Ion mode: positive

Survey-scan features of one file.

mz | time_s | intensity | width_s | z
528.545 | 1060 | 1.2e1 | 5 | -
619.595 | 1060 | 2.0e1 | 5 | -
591.570 | 1060 | 1.9e1 | 6 | -
589.543 | 1060 | 1.7e1 | 3 | -
506.488 | 1060 | 1.6e1 | 5 | -
102.090 | 1060 | 1.1e1 | 6 | -
579.577 | 1061 | 1.9e1 | 9 | -
533.502 | 1061 | 1.2e1 | 5 | -
566.568 | 1061 | 3.9e1 | 2 | -
538.539 | 1061 | 3.2e1 | 9 | -
129.991 | 1061 | 3.2e1 | 10 | -
469.937 | 1061 | 3.1e1 | 4 | -
406.336 | 1061 | 1.9e1 | 4 | -
656.624 | 1061 | 1.6e1 | 4 | -
560.525 | 1061 | 1.6e1 | 5 | -
681.700 | 1061 | 1.4e1 | 4 | -
608.612 | 1062 | 4.1e1 | 6 | 1
594.595 | 1062 | 4.0e1 | 7 | -
581.593 | 1062 | 2.0e1 | 3 | -
700.678 | 1062 | 1.9e1 | 3 | -
557.476 | 1062 | 1.5e1 | 3 | -
273.170 | 1062 | 3.4e1 | 7 | -
215.130 | 1062 | 2.0e1 | 6 | -
577.537 | 1062 | 1.9e1 | 3 | -
197.981 | 1062 | 1.6e1 | 3 | -
147.937 | 1062 | 7.1e0 | 4 | -
632.609 | 1063 | 3.4e1 | 6 | -
524.518 | 1063 | 2.1e1 | 5 | -
494.483 | 1063 | 1.8e1 | 4 | -
147.982 | 1063 | 1.5e1 | 5 | -
504.456 | 1063 | 1.4e1 | 4 | -
617.576 | 1063 | 1.4e1 | 5 | -
735.776 | 1063 | 9.1e0 | 5 | -
622.634 | 1064 | 4.2e1 | 4 | -
596.617 | 1064 | 3.1e1 | 3 | -
572.516 | 1064 | 1.4e1 | 4 | -
691.688 | 1064 | 1.2e1 | 6 | -
620.609 | 1064 | 4.0e1 | 10 | -
362.939 | 1064 | 3.6e1 | 5 | -
610.626 | 1064 | 3.4e1 | 5 | -
650.653 | 1064 | 3.0e1 | 9 | -
658.646 | 1064 | 2.5e1 | 7 | -
616.591 | 1064 | 2.1e1 | 4 | -
563.518 | 1064 | 2.1e1 | 5 | -
592.578 | 1065 | 4.2e1 | 7 | -
596.607 | 1065 | 3.2e1 | 6 | -
591.569 | 1065 | 2.2e1 | 4 | -
547.501 | 1065 | 2.1e1 | 7 | -
508.483 | 1065 | 1.9e1 | 7 | -
215.127 | 1065 | 1.6e1 | 6 | -
722.573 | 1065 | 1.3e1 | 7 | -
504.449 | 1065 | 1.1e1 | 5 | -
554.567 | 1065 | 3.4e1 | 8 | -
652.665 | 1065 | 3.3e1 | 8 | -
273.167 | 1065 | 3.1e1 | 4 | -
638.660 | 1065 | 2.7e1 | 5 | -
619.607 | 1065 | 1.7e1 | 4 | -
304.978 | 1065 | 1.6e1 | 11 | -
339.344 | 1065 | 1.6e1 | 5 | -
698.637 | 1065 | 1.1e1 | 5 | -
718.722 | 1065 | 1.0e1 | 6 | -
564.556 | 1066 | 3.4e1 | 7 | -
662.652 | 1066 | 3.2e1 | 6 | -
157.085 | 1066 | 1.0e1 | 3 | -
580.594 | 1066 | 3.9e1 | 4 | -
568.572 | 1066 | 3.0e1 | 5 | -
588.557 | 1066 | 2.3e1 | 3 | -
559.494 | 1066 | 2.1e1 | 4 | -
625.632 | 1066 | 2.0e1 | 3 | -
589.544 | 1066 | 1.8e1 | 3 | -
578.568 | 1067 | 3.7e1 | 13 | -
620.620 | 1067 | 3.7e1 | 5 | -
576.544 | 1067 | 3.0e1 | 11 | -
548.522 | 1067 | 2.8e1 | 2 | 1
603.605 | 1067 | 1.0e1 | 3 | -
606.597 | 1067 | 4.2e1 | 11 | -
690.667 | 1067 | 2.1e1 | 5 | -
526.531 | 1067 | 2.0e1 | 3 | -
507.472 | 1067 | 1.3e1 | 3 | -
637.656 | 1068 | 1.9e1 | 4 | -
117.964 | 1069 | 5.2e1 | 3 | -
103.508 | 1069 | 4.1e1 | 2 | -
109.965 | 1069 | 3.4e1 | 2 | -
137.968 | 1070 | 3.5e1 | 3 | -
163.994 | 1070 | 2.5e1 | 12 | -
621.659 | 1070 | 1.8e1 | 4 | -
538.200 | 1070 | 1.7e1 | 4 | -
156.976 | 1070 | 4.8e1 | 5 | -
259.885 | 1070 | 4.3e1 | 5 | -
147.970 | 1070 | 4.3e1 | 3 | -
244.884 | 1070 | 2.9e1 | 4 | -
360.814 | 1070 | 2.0e1 | 4 | -
230.881 | 1071 | 2.1e1 | 4 | -
158.005 | 1072 | 2.5e1 | 3 | -
254.919 | 1072 | 4.9e1 | 5 | -
520.727 | 1072 | 2.5e1 | 5 | 1
137.992 | 1072 | 1.4e1 | 4 | -
124.957 | 1073 | 2.3e1 | 3 | -
133.932 | 1074 | 4.1e1 | 3 | -
294.868 | 1074 | 3.2e1 | 6 | -
410.769 | 1074 | 2.1e1 | 7 | -
199.982 | 1074 | 5.1e1 | 3 | -
155.993 | 1074 | 2.2e1 | 3 | -
130.016 | 1074 | 1.6e1 | 7 | -
204.976 | 1074 | 1.2e1 | 5 | -
156.968 | 1075 | 5.1e1 | 5 | -
111.519 | 1075 | 2.2e1 | 3 | -
462.818 | 1075 | 1.2e1 | 4 | -
596.654 | 1075 | 7.1e0 | 4 | -
201.003 | 1075 | 4.3e1 | 3 | -
112.020 | 1075 | 4.1e1 | 4 | -
127.967 | 1075 | 1.8e1 | 4 | -
102.020 | 1075 | 9.6e0 | 6 | -
270.896 | 1076 | 4.5e1 | 4 | -
180.996 | 1076 | 2.2e1 | 8 | -
111.525 | 1076 | 1.4e1 | 5 | -
102.511 | 1076 | 7.1e0 | 5 | -
146.980 | 1076 | 2.2e1 | 4 | -
492.751 | 1076 | 1.9e1 | 5 | -
112.959 | 1077 | 5.2e1 | 11 | -
110.520 | 1077 | 4.1e1 | 15 | -
259.896 | 1077 | 3.8e1 | 3 | -
153.008 | 1077 | 2.1e1 | 3 | -
151.950 | 1077 | 1.8e1 | 6 | -
304.898 | 1077 | 4.6e1 | 4 | -
121.964 | 1077 | 1.0e1 | 5 | -
145.934 | 1078 | 4.1e1 | 10 | -
144.989 | 1078 | 3.1e1 | 6 | -
206.432 | 1078 | 1.5e1 | 5 | -
155.996 | 1078 | 3.1e1 | 8 | -
137.993 | 1078 | 1.2e1 | 4 | -
512.822 | 1079 | 4.8e1 | 6 | -
494.812 | 1079 | 4.4e1 | 5 | -
126.965 | 1079 | 2.3e1 | 3 | -
176.973 | 1079 | 1.8e1 | 6 | -
100.016 | 1079 | 1.0e1 | 9 | -
479.724 | 1079 | 9.1e0 | 4 | -
437.760 | 1079 | 9.1e0 | 4 | -
480.719 | 1080 | 3.0e1 | 6 | -
180.992 | 1080 | 1.6e1 | 9 | -
176.980 | 1080 | 1.4e1 | 4 | -
595.647 | 1080 | 1.2e1 | 6 | -
247.940 | 1080 | 1.1e1 | 5 | -
525.718 | 1080 | 1.9e1 | 6 | -
145.975 | 1080 | 1.3e1 | 4 | -
185.917 | 1080 | 1.1e1 | 5 | -
111.519 | 1080 | 1.0e1 | 4 | -
294.869 | 1081 | 1.3e1 | 3 | -
425.781 | 1081 | 8.1e0 | 5 | -
127.457 | 1081 | 1.6e1 | 5 | -
185.984 | 1081 | 1.0e1 | 5 | -
361.812 | 1082 | 2.1e1 | 5 | -
671.638 | 1082 | 9.1e0 | 4 | -
304.897 | 1082 | 3.7e1 | 6 | -
146.978 | 1083 | 1.7e1 | 5 | -
273.905 | 1083 | 1.0e1 | 4 | -
103.963 | 1083 | 9.1e0 | 5 | -
238.377 | 1083 | 2.1e1 | 4 | -
481.729 | 1083 | 1.8e1 | 6 | -
127.966 | 1083 | 1.4e1 | 4 | -
285.891 | 1084 | 2.3e1 | 3 | -
126.968 | 1084 | 1.8e1 | 6 | -
597.650 | 1084 | 1.7e1 | 6 | -
260.883 | 1084 | 3.8e1 | 7 | -
241.890 | 1084 | 3.7e1 | 4 | -
318.801 | 1084 | 3.5e1 | 6 | -
117.936 | 1084 | 2.3e1 | 14 | -
276.900 | 1085 | 3.7e1 | 12 | -
262.858 | 1085 | 2.2e1 | 4 | -
131.968 | 1085 | 1.7e1 | 5 | -
112.959 | 1085 | 3.7e1 | 7 | -
272.907 | 1085 | 1.0e1 | 5 | -
310.839 | 1085 | 8.1e0 | 6 | -
259.895 | 1086 | 4.3e1 | 8 | -
406.799 | 1086 | 1.9e1 | 4 | -
289.893 | 1086 | 9.1e0 | 5 | -
109.974 | 1086 | 7.6e0 | 4 | -
127.458 | 1087 | 1.1e1 | 5 | -
334.883 | 1087 | 9.1e0 | 5 | -
256.893 | 1087 | 2.2e1 | 6 | -
294.863 | 1087 | 9.1e0 | 4 | -
507.732 | 1087 | 7.1e0 | 4 | -
115.972 | 1088 | 3.5e1 | 3 | -
361.800 | 1088 | 1.7e1 | 5 | -
464.720 | 1088 | 1.0e1 | 2 | -
109.025 | 1088 | 7.1e0 | 5 | -
124.963 | 1089 | 9.1e0 | 7 | -
187.961 | 1089 | 7.9e0 | 4 | -
411.773 | 1089 | 7.1e0 | 3 | -
263.872 | 1089 | 4.5e1 | 7 | -
318.795 | 1089 | 3.1e1 | 6 | -
453.793 | 1090 | 3.1e1 | 2 | -
257.883 | 1090 | 1.7e1 | 5 | -
100.931 | 1091 | 6.6e0 | 4 | -
244.877 | 1091 | 2.2e1 | 7 | -
169.977 | 1091 | 1.8e1 | 5 | -
218.871 | 1091 | 1.2e1 | 2 | -
418.775 | 1091 | 7.1e0 | 4 | -
234.949 | 1091 | 7.1e0 | 4 | -
140.963 | 1092 | 1.8e1 | 3 | -
525.711 | 1092 | 8.5e0 | 4 | -
512.821 | 1093 | 1.8e1 | 6 | -
412.774 | 1093 | 1.1e1 | 4 | -
158.001 | 1094 | 1.4e1 | 4 | -
236.937 | 1094 | 7.1e0 | 5 | -
409.798 | 1095 | 1.3e1 | 6 | -
111.019 | 1095 | 2.2e1 | 4 | -
275.884 | 1095 | 1.3e1 | 6 | -
145.931 | 1097 | 3.1e1 | 2 | -
115.978 | 1097 | 2.2e1 | 4 | -
156.971 | 1097 | 1.8e1 | 7 | -
130.009 | 1097 | 9.0e0 | 9 | -
100.930 | 1097 | 7.1e0 | 5 | -
140.996 | 1098 | 1.3e1 | 6 | -
149.954 | 1099 | 1.5e1 | 3 | -
184.989 | 1099 | 1.0e1 | 3 | -
264.876 | 1099 | 1.0e1 | 5 | -
131.977 | 1099 | 8.4e0 | 4 | -
146.932 | 1099 | 8.1e0 | 4 | -
318.814 | 1099 | 7.1e0 | 4 | -
303.885 | 1099 | 2.0e1 | 4 | -
143.963 | 1100 | 4.7e1 | 41 | -
145.943 | 1100 | 3.9e1 | 2 | -
149.961 | 1100 | 1.4e1 | 5 | -
409.787 | 1101 | 9.1e0 | 8 | -
185.988 | 1101 | 8.5e0 | 6 | -
111.973 | 1102 | 2.2e1 | 5 | -
115.974 | 1102 | 1.4e1 | 4 | -
361.793 | 1102 | 9.1e0 | 5 | -
163.944 | 1102 | 9.1e0 | 3 | -
410.797 | 1102 | 7.7e0 | 5 | -
260.872 | 1103 | 8.1e0 | 6 | -
105.964 | 1103 | 7.1e0 | 6 | -
241.893 | 1103 | 1.7e1 | 3 | -
154.964 | 1103 | 1.5e1 | 4 | -
303.892 | 1103 | 1.4e1 | 4 | -
135.949 | 1103 | 1.2e1 | 4 | -
193.928 | 1104 | 1.5e1 | 3 | -
184.993 | 1104 | 1.2e1 | 4 | -
108.965 | 1104 | 7.0e0 | 3 | -
155.969 | 1106 | 7.1e0 | 5 | -
246.867 | 1106 | 3.9e1 | 6 | -
146.936 | 1107 | 1.4e1 | 4 | -
171.997 | 1107 | 9.1e0 | 4 | -
140.966 | 1108 | 1.2e1 | 6 | -
154.976 | 1109 | 2.3e1 | 4 | -
156.970 | 1109 | 1.4e1 | 3 | -
100.932 | 1111 | 1.0e1 | 4 | -
142.966 | 1111 | 5.2e1 | 7 | -
111.025 | 1111 | 1.1e1 | 6 | -
118.946 | 1112 | 2.6e1 | 10 | -
100.935 | 1112 | 1.3e1 | 5 | -
117.938 | 1113 | 2.6e1 | 19 | -
102.092 | 1113 | 7.1e0 | 3 | -
131.934 | 1113 | 6.1e0 | 4 | -
128.951 | 1114 | 4.5e1 | 4 | -
263.873 | 1114 | 1.9e1 | 4 | -
363.806 | 1114 | 1.7e1 | 4 | -
112.963 | 1114 | 1.2e1 | 6 | -
108.963 | 1114 | 6.1e0 | 4 | -
186.962 | 1115 | 4.4e1 | 5 | -
140.961 | 1115 | 1.2e1 | 6 | -
130.969 | 1116 | 5.4e1 | 18 | -
142.966 | 1117 | 3.8e1 | 11 | -
258.886 | 1117 | 3.4e1 | 6 | -
156.967 | 1117 | 1.1e1 | 4 | -
111.032 | 1117 | 7.1e0 | 3 | -
159.968 | 1118 | 1.7e1 | 5 | -
145.938 | 1119 | 4.2e1 | 3 | -
137.964 | 1119 | 9.1e0 | 4 | -
117.940 | 1120 | 2.9e1 | 4 | -
114.967 | 1120 | 1.7e1 | 4 | -
117.935 | 1122 | 2.9e1 | 9 | -
158.007 | 1122 | 7.1e0 | 6 | -
146.943 | 1122 | 1.6e1 | 6 | -
112.963 | 1122 | 1.1e1 | 4 | -
143.961 | 1123 | 4.0e1 | 13 | -
186.960 | 1123 | 3.1e1 | 7 | -
154.967 | 1124 | 1.3e1 | 5 | -
363.785 | 1125 | 7.1e0 | 6 | -
182.990 | 1125 | 1.9e1 | 5 | -
453.780 | 1125 | 1.1e1 | 5 | -
246.870 | 1126 | 1.9e1 | 5 | -
263.867 | 1126 | 1.6e1 | 9 | -
118.946 | 1127 | 4.5e1 | 34 | -
111.977 | 1127 | 1.2e1 | 8 | -
128.953 | 1128 | 4.9e1 | 18 | -
145.933 | 1128 | 2.8e1 | 5 | -
117.938 | 1130 | 3.6e1 | 10 | -
182.986 | 1130 | 1.3e1 | 5 | -
100.935 | 1130 | 1.4e1 | 5 | -
131.933 | 1131 | 6.1e0 | 5 | -
159.965 | 1133 | 1.8e1 | 4 | -
146.937 | 1133 | 1.5e1 | 6 | -
112.955 | 1133 | 6.1e0 | 7 | -
241.889 | 1133 | 1.9e1 | 3 | -
126.967 | 1136 | 6.3e0 | 5 | -
130.970 | 1137 | 4.5e1 | 14 | -
107.954 | 1138 | 1.2e1 | 6 | -
128.955 | 1139 | 4.2e1 | 5 | -
142.965 | 1139 | 3.2e1 | 15 | -
118.942 | 1139 | 3.8e1 | 9 | -
100.937 | 1141 | 1.0e1 | 4 | -
236.942 | 1141 | 7.1e0 | 3 | -
159.970 | 1141 | 1.4e1 | 4 | -
107.949 | 1143 | 1.7e1 | 5 | -
117.938 | 1144 | 3.3e1 | 12 | -
141.000 | 1144 | 7.1e0 | 6 | -
186.960 | 1145 | 3.1e1 | 13 | -
163.942 | 1145 | 2.3e1 | 8 | -
241.887 | 1147 | 1.4e1 | 3 | -
149.947 | 1148 | 9.1e0 | 3 | -
139.964 | 1148 | 2.1e1 | 5 | -
102.090 | 1148 | 7.1e0 | 5 | -
263.870 | 1150 | 1.4e1 | 5 | -
159.968 | 1150 | 1.4e1 | 7 | -
145.933 | 1151 | 4.2e1 | 6 | -
118.944 | 1151 | 3.8e1 | 15 | -
139.968 | 1151 | 2.0e1 | 9 | -
163.944 | 1151 | 1.7e1 | 5 | -
241.890 | 1151 | 1.5e1 | 3 | -
408.785 | 1151 | 1.1e1 | 5 | -
100.932 | 1153 | 9.4e0 | 5 | -
186.966 | 1154 | 2.8e1 | 4 | -
128.953 | 1154 | 3.6e1 | 9 | -
163.936 | 1155 | 1.1e1 | 3 | -
111.966 | 1157 | 7.1e0 | 3 | -
112.961 | 1157 | 7.1e0 | 5 | -
143.960 | 1158 | 4.1e1 | 17 | -
117.936 | 1158 | 3.2e1 | 13 | -
186.961 | 1158 | 2.8e1 | 10 | -
102.091 | 1158 | 1.0e1 | 7 | -
140.996 | 1158 | 7.6e0 | 4 | -
182.960 | 1159 | 1.1e1 | 4 | -
155.003 | 1162 | 1.0e1 | 5 | -
146.943 | 1163 | 1.8e1 | 6 | -
106.997 | 1167 | 6.1e0 | 3 | -
130.966 | 1168 | 2.5e1 | 3 | -
